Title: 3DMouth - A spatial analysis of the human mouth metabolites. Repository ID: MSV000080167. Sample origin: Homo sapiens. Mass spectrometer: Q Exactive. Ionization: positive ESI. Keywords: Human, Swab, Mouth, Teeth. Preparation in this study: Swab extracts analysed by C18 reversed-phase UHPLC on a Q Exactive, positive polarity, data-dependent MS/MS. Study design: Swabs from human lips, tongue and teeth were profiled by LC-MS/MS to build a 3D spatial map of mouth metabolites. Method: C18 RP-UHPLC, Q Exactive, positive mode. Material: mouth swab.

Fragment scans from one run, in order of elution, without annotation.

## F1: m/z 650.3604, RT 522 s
89.060 4
91.058 4
103.076 100
104.079 5
115.076 3
147.047 4
147.102 24
181.071 4
207.087 7
225.043 21
226.043 4
227.022 3
237.079 14
238.080 3
249.079 3
251.112 5
255.090 6
281.105 5

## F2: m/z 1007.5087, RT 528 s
87.045 4
89.060 9
91.058 2
95.016 5
103.076 80
104.079 6
115.076 2
117.091 2
133.086 5
147.047 5
147.102 18
155.071 2
191.073 2
225.043 4
285.010 2
299.063 2
344.977 2
1007.507 100

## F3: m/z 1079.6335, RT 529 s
89.060 7
95.016 4
103.076 45
104.080 3
133.086 4
147.049 4
147.102 11
155.073 4
225.046 3
348.180 7
406.193 3
709.465 3
727.463 9
728.477 3
815.409 2
901.502 9
902.506 4
1079.638 100

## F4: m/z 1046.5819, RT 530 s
87.045 3
89.060 6
95.016 3
103.076 100
104.079 5
133.088 3
147.049 5
147.102 24
167.055 4
181.071 4
191.073 2
207.087 3
225.043 4
237.079 5
251.113 2
299.062 14
300.062 4
385.117 3

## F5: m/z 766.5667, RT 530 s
87.045 4
89.060 11
91.058 2
95.016 5
103.076 100
104.079 5
117.091 5
133.086 7
147.047 6
147.102 26
225.043 4
299.062 3
359.028 2

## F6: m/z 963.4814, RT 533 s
87.045 3
89.060 8
91.058 3
95.016 7
103.076 86
104.079 5
117.091 3
133.086 6
145.068 2
147.047 6
147.102 19
155.070 2
167.055 2
225.043 4
285.010 2
299.062 3
447.347 3
963.481 100

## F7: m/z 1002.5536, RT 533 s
87.045 3
89.060 6
91.058 3
95.016 4
103.076 100
104.079 5
133.086 3
147.047 6
147.102 22
167.055 4
181.071 5
207.087 3
225.043 4
237.079 4
299.062 14
300.062 4
385.117 3

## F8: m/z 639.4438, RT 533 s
103.076 8
359.204 100
360.207 20
639.444 14

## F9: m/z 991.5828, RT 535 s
89.060 8
91.058 3
95.016 6
103.076 82
104.079 5
117.091 3
133.086 4
147.048 5
147.102 17
225.043 4
348.181 6
406.185 3
621.396 4
639.408 8
640.409 3
813.450 9
814.459 4
991.586 100

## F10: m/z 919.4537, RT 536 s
87.044 3
89.060 9
91.058 3
95.016 5
103.076 83
104.079 5
117.091 2
133.086 5
145.068 2
147.047 6
147.102 18
155.071 2
167.056 2
225.042 3
285.010 3
299.061 2
447.345 2
919.454 100

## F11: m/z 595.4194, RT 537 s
103.076 5
315.178 100
316.181 17
595.418 15

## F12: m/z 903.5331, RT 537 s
87.044 3
89.060 9
91.058 3
95.016 4
103.076 73
104.079 4
133.086 5
147.047 6
147.102 16
155.070 3
225.043 4
299.064 3
348.181 8
533.345 3
551.353 7
725.396 8
726.402 4
903.533 100

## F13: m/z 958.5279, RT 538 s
87.045 3
89.060 7
91.058 3
95.016 4
103.076 100
104.079 5
133.088 3
147.047 5
147.102 19
167.056 4
181.071 4
191.074 2
207.086 3
225.043 5
237.083 3
299.062 13
300.063 4
385.117 3

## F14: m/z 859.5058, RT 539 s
87.045 4
89.060 13
91.058 3
95.016 7
103.076 100
104.079 6
133.086 6
145.068 3
147.047 8
147.102 19
155.070 3
225.043 5
285.009 3
299.061 4
348.181 4
507.331 4
681.373 4
859.508 67

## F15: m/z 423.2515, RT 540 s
103.076 35
116.973 27
116.986 21
158.995 26
173.011 51
174.990 67
177.008 41
185.011 23
187.029 21
189.006 82
191.004 24
203.021 31
341.198 26
359.209 100
360.212 27
361.205 33
377.220 66
379.215 25

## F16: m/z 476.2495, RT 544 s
89.061 9
90.978 19
103.076 32
111.045 9
129.056 5
155.070 100
156.075 5
173.084 20
200.240 20
217.111 16
225.046 7
251.050 14
283.266 6
307.113 7
363.175 10
389.185 7
433.206 81
434.219 21

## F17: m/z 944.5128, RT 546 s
87.045 5
89.060 12
95.016 4
103.076 100
104.079 5
115.076 4
117.091 5
133.086 7
147.047 9
147.102 25
149.045 5
159.102 3
167.055 18
191.073 4
225.043 6
299.061 20
300.062 5
369.122 3

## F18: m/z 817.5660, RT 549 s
89.060 6
91.058 2
95.016 4
103.076 49
104.079 2
133.086 3
147.047 5
147.102 10
225.043 2
477.267 2
535.309 100
536.312 28
537.314 3
817.562 15

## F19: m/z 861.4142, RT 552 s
87.045 2
89.060 7
91.058 2
95.016 3
103.076 44
104.079 3
117.091 1
133.086 4
147.047 4
147.101 9
167.056 2
206.087 2
219.076 2
225.043 2
299.061 2
579.335 9
580.339 3
861.414 100

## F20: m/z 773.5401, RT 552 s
89.060 3
103.076 23
147.101 5
491.283 100
492.286 25
493.289 3
773.538 15

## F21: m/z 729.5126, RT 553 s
89.060 3
103.076 18
147.101 4
389.214 2
447.256 100
448.259 24
449.262 3
729.511 16

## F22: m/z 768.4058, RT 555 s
87.045 3
89.060 4
103.076 100
104.079 5
115.076 3
133.086 3
147.047 8
147.101 27
149.045 4
159.102 3
167.055 11
191.073 3
207.087 3
225.043 5
237.079 6
299.061 12
300.062 3
311.097 4

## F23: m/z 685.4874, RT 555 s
89.060 2
103.076 9
147.102 2
403.230 100
404.233 23
685.485 15

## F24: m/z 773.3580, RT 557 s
87.045 2
89.060 4
91.058 2
95.016 3
103.076 40
104.079 3
133.086 3
145.068 1
147.047 4
147.102 9
167.055 1
189.094 1
191.074 1
225.043 2
299.061 2
491.283 12
492.286 3
773.361 100

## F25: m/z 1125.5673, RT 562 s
87.045 4
89.060 8
91.058 3
95.016 4
103.076 100
104.079 7
133.086 5
147.047 6
147.101 20
155.071 3
225.043 5
255.232 10
299.064 3
309.279 8
447.349 3
1125.552 78

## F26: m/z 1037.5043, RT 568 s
87.045 4
89.060 11
91.058 3
95.016 7
103.076 100
104.079 6
117.091 4
133.086 5
147.047 7
147.102 21
191.074 2
195.051 2
225.043 4
285.010 2
447.349 2
1037.500 63

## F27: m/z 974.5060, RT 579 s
87.045 5
89.060 10
91.058 6
95.016 4
103.076 100
104.080 4
115.076 4
117.091 4
133.086 5
147.047 10
147.102 25
167.055 8
191.073 4
221.088 3
225.043 5
237.079 4
239.095 18
299.061 12

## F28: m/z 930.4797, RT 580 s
87.045 4
89.060 8
91.058 6
95.016 5
103.076 100
104.079 4
115.076 3
117.091 3
133.086 4
147.047 10
147.102 21
167.056 7
191.073 4
225.043 4
237.079 4
239.095 16
240.096 3
299.062 11

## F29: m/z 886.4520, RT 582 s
87.045 3
89.060 7
91.058 5
95.016 4
103.076 100
104.079 5
115.076 3
133.086 4
147.047 11
147.102 22
167.055 7
191.073 4
221.084 3
225.042 4
237.079 5
239.095 15
240.095 3
299.061 9

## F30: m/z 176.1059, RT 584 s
82.053 33
83.061 5
93.045 9
94.053 17
95.061 21
108.069 9
110.072 5
120.056 7
122.071 6
134.071 54
135.079 100
136.074 7
136.086 13
137.082 5
149.082 5
153.090 7
161.082 9
176.106 61

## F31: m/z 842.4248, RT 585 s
87.045 3
89.060 5
91.058 5
95.016 4
103.076 100
104.079 5
115.076 4
133.086 3
147.047 9
147.102 26
167.055 6
181.071 3
191.073 4
225.043 4
237.079 6
239.095 12
299.061 10
311.097 3

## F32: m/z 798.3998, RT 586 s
87.045 3
89.060 5
91.058 6
95.016 3
103.076 100
104.079 5
115.076 3
147.047 4
147.102 22
167.055 5
181.071 4
207.090 4
225.043 5
237.079 7
239.095 10
299.062 9
300.062 3
311.098 3

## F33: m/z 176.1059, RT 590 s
82.053 37
93.045 8
94.053 14
95.061 24
108.069 9
110.072 5
120.056 8
122.072 7
134.071 51
135.067 14
135.079 100
136.074 7
136.086 16
137.082 7
149.082 6
153.090 7
161.082 9
176.106 66

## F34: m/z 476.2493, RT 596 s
85.077 3
87.093 2
111.046 9
130.161 3
151.099 2
155.070 100
156.076 10
173.081 23
200.237 89
201.241 18
217.107 27
315.080 2
389.183 15
433.206 79
434.209 22

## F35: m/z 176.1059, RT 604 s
82.053 34
93.045 10
94.053 17
95.061 27
108.069 10
109.077 7
110.072 8
120.056 8
122.071 9
134.071 62
135.067 15
135.079 100
136.074 11
136.086 20
137.082 8
153.090 7
161.082 11
176.106 63

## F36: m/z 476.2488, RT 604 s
83.051 4
85.077 5
98.986 4
111.045 8
129.056 4
130.160 3
155.070 100
156.076 9
173.083 17
200.237 93
201.241 22
217.110 24
261.137 3
345.156 3
389.189 13
433.207 88
434.212 22
465.371 3

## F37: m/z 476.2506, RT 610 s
83.050 4
85.077 3
111.046 10
116.145 3
129.056 4
130.160 2
155.070 88
156.076 11
173.081 21
200.237 100
201.244 17
217.107 20
218.114 3
261.137 3
336.085 2
389.187 14
433.207 93
434.210 21

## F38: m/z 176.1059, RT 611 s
82.053 35
93.045 10
94.053 17
95.061 25
108.069 9
110.072 6
120.056 7
122.071 8
134.071 60
135.067 13
135.079 100
136.074 9
136.086 16
137.082 7
149.082 6
153.090 6
161.082 10
176.106 58

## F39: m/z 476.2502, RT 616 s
83.050 5
85.077 3
90.978 3
111.046 10
127.077 3
130.161 3
155.070 100
156.075 5
173.081 24
187.905 3
200.237 92
201.241 22
217.110 17
363.380 2
389.181 17
390.189 2
433.207 80
434.210 26

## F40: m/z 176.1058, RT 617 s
82.053 36
93.045 10
94.053 15
95.061 25
108.069 10
110.072 6
120.056 8
122.071 7
134.071 58
135.067 13
135.079 100
136.074 8
136.086 16
137.082 5
149.082 6
153.090 7
161.082 10
176.106 64

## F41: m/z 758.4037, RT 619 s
87.045 2
89.060 11
91.059 3
95.017 8
103.076 100
104.079 6
133.088 5
145.070 3
147.047 9
147.101 19
181.073 3
191.076 2
195.053 4
225.042 6
227.025 3
299.061 6
359.035 4
447.355 2

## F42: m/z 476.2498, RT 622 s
85.077 4
91.918 2
111.046 15
113.001 2
129.056 3
155.070 100
156.075 4
173.081 26
200.237 99
201.241 21
217.110 21
224.002 2
248.731 2
252.092 2
322.143 2
389.186 10
433.207 91
434.209 19

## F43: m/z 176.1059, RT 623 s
82.053 33
93.045 10
94.053 15
95.061 24
108.069 9
110.072 7
120.056 7
122.071 8
134.071 55
135.067 16
135.079 100
136.074 11
136.086 19
137.082 7
149.082 7
153.090 7
161.082 10
176.106 64

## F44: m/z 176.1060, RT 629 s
82.053 36
83.061 6
93.045 10
94.053 16
95.061 26
108.069 10
110.072 6
120.056 8
122.071 7
134.071 58
135.067 13
135.079 100
136.074 9
136.086 18
137.082 8
153.090 7
161.082 9
176.106 61

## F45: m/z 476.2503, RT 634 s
83.050 2
90.978 3
111.046 10
127.076 4
155.070 100
156.076 12
173.081 19
200.237 77
201.244 16
217.110 18
218.113 2
303.150 2
389.141 2
389.187 11
433.207 69
434.209 16
435.218 4

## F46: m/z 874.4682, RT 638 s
87.045 3
89.060 11
91.058 5
95.016 9
103.076 100
104.080 5
117.093 3
133.086 7
145.070 3
147.049 7
147.102 21
167.058 3
169.036 2
225.047 4
227.026 3
299.062 4
359.034 2
447.355 3

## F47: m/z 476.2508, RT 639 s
83.050 2
85.077 2
90.978 2
101.061 3
111.046 12
155.070 100
156.076 8
173.083 24
200.237 92
201.241 25
217.110 17
261.135 2
294.956 2
333.081 2
389.183 15
433.206 72
434.210 22
464.453 2

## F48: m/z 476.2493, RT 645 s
111.045 4
116.144 2
130.161 6
155.070 40
156.075 4
173.081 9
200.237 100
201.241 23
217.110 8
389.188 7
433.207 49
434.210 11

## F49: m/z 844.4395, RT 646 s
89.060 14
95.017 4
103.076 100
104.080 6
133.087 3
147.049 6
147.104 16
167.057 3
225.045 3
227.024 2
275.150 3
299.066 3
319.177 3
363.203 3
407.233 2
451.257 4
454.710 2
495.286 2

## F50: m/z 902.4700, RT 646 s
89.061 7
91.058 2
95.017 3
103.076 100
104.081 6
117.092 3
133.087 3
147.102 15
158.966 5
167.057 3
169.037 2
181.073 3
225.046 3
226.955 8
363.208 3
407.230 2
451.255 2
902.460 7

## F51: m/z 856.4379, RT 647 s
87.045 3
89.061 11
90.978 4
95.017 3
103.076 100
104.080 4
117.092 4
133.087 3
147.103 14
167.056 4
225.046 5
226.954 6
252.880 4
762.666 4
802.421 4
813.909 4
828.816 5
834.091 6

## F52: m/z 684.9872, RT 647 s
83.087 3
90.978 3
95.087 2
103.077 3
186.224 3
226.954 2
255.232 28
256.235 6
270.275 3
270.315 100
271.319 16
281.252 2
283.268 3
309.279 17
310.288 4

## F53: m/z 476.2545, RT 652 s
90.977 6
111.045 3
116.144 2
130.161 6
155.070 24
173.083 4
200.237 100
201.241 25
217.111 4
433.214 5

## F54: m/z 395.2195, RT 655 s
116.972 42
130.161 32
158.995 30
173.011 62
174.990 85
176.985 27
177.006 50
189.005 100
203.024 28
330.819 33
331.177 87
332.179 25
332.814 30
333.181 26
334.811 28
349.188 82
351.184 31
367.199 35

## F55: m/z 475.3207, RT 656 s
116.145 2
130.160 3
155.070 13
173.083 2
200.237 100
201.241 15
217.110 4
433.215 4

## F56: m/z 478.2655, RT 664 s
111.045 6
113.060 7
155.070 100
156.075 10
173.083 24
217.110 7
219.917 6
250.941 9
336.808 11
363.122 7
373.764 7
433.207 77
451.744 9

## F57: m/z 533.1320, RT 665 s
84.961 6
102.092 6
155.072 22
179.003 37
245.012 9
245.049 16
267.056 31
271.026 67
272.032 6
289.037 47
290.041 6
315.058 24
359.087 5
377.089 84
378.097 28
474.913 6
505.138 7
533.131 100

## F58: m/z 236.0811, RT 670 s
84.960 9
111.046 7
113.965 8
155.070 44
155.977 10
159.067 8
163.028 23
169.935 19
173.081 8
183.915 22
193.100 13
201.926 25
203.941 21
213.923 100
214.086 17
219.934 13
231.937 14
236.081 57

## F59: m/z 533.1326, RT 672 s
103.077 4
116.966 5
120.000 5
155.071 16
179.000 44
245.014 6
245.050 6
267.058 24
271.026 51
289.036 53
315.058 29
322.956 5
333.067 6
377.090 100
378.098 10
379.098 6
533.133 81

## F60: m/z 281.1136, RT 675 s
89.060 18
107.071 22
113.964 11
175.050 13
193.100 19
208.883 54
213.889 21
218.872 13
219.076 75
220.084 12
226.893 23
231.899 100
236.882 66
237.087 33
241.883 40
249.910 14
253.885 14
259.894 67

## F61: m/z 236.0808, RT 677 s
111.044 6
113.965 5
155.070 24
163.027 9
169.933 19
173.083 5
183.912 24
185.928 7
193.097 6
201.922 26
203.938 20
213.893 5
213.922 100
214.086 10
214.922 8
219.933 8
231.933 16
236.080 37

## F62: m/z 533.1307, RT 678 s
102.093 8
132.917 6
148.078 6
155.072 12
179.003 47
245.014 8
245.050 26
267.057 30
271.026 46
289.042 36
315.055 10
377.090 100
378.098 14
533.133 79

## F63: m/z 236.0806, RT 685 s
111.046 3
113.965 2
155.070 14
163.030 6
169.933 18
173.083 3
183.912 20
185.928 6
193.100 3
201.923 25
203.938 20
213.894 4
213.923 100
214.085 5
214.927 8
219.933 13
231.933 16
236.080 18

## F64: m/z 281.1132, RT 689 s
89.060 28
107.071 32
147.057 9
175.051 18
193.063 8
193.097 28
208.883 21
215.905 9
219.076 100
220.080 14
226.898 12
231.900 39
236.882 19
237.087 44
241.888 16
253.885 19
254.890 5
259.895 17

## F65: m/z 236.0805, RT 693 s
111.046 3
155.070 16
159.069 2
163.028 7
169.933 18
173.083 4
183.912 20
185.928 7
193.100 3
201.923 24
203.938 20
213.894 3
213.923 100
214.089 7
214.926 7
219.933 10
231.933 16
236.080 19

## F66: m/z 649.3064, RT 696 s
111.046 21
118.128 4
127.077 6
155.070 100
173.082 7
217.107 33
377.998 5
411.266 5
507.712 6
649.313 15

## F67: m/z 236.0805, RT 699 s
111.045 3
155.070 16
156.076 2
163.028 10
169.933 19
173.081 4
183.912 17
185.928 4
193.100 3
201.923 25
203.938 21
213.894 4
213.923 100
214.086 7
214.926 9
219.933 12
231.933 17
236.080 20

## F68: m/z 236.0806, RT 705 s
83.051 3
111.046 3
155.070 16
163.030 9
169.933 21
173.083 4
183.912 23
185.928 7
193.097 4
201.923 26
203.938 22
213.895 3
213.923 100
214.086 5
214.923 7
219.933 11
231.933 17
236.080 24

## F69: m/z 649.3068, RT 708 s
82.984 4
83.050 4
94.960 4
111.045 6
142.874 5
155.070 100
156.075 7
173.084 27
217.110 24
222.149 4
315.826 5
387.145 5
464.842 6

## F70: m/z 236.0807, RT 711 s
111.046 4
155.070 18
163.030 9
169.933 18
173.083 4
181.041 3
183.915 24
185.930 5
193.099 3
201.926 25
203.938 24
213.894 3
213.923 100
214.086 8
214.923 7
219.937 11
231.933 19
236.080 28

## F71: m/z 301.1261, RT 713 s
113.966 3
137.037 3
155.072 4
165.061 3
195.897 4
206.212 3
206.890 5
210.769 3
213.908 4
224.901 16
245.234 3
251.889 19
254.851 6
256.854 3
269.854 6
277.868 7
301.126 100

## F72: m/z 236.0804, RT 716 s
111.044 5
155.070 21
163.028 11
169.933 22
173.081 5
181.041 3
183.912 23
185.930 5
193.101 4
201.923 22
203.938 18
213.895 4
213.923 100
214.089 5
214.927 7
219.933 10
231.933 17
236.080 25

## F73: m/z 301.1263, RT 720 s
87.878 2
127.165 3
155.072 3
224.900 9
251.890 13
254.852 4
254.890 3
256.854 3
277.868 4
278.874 4
301.125 100
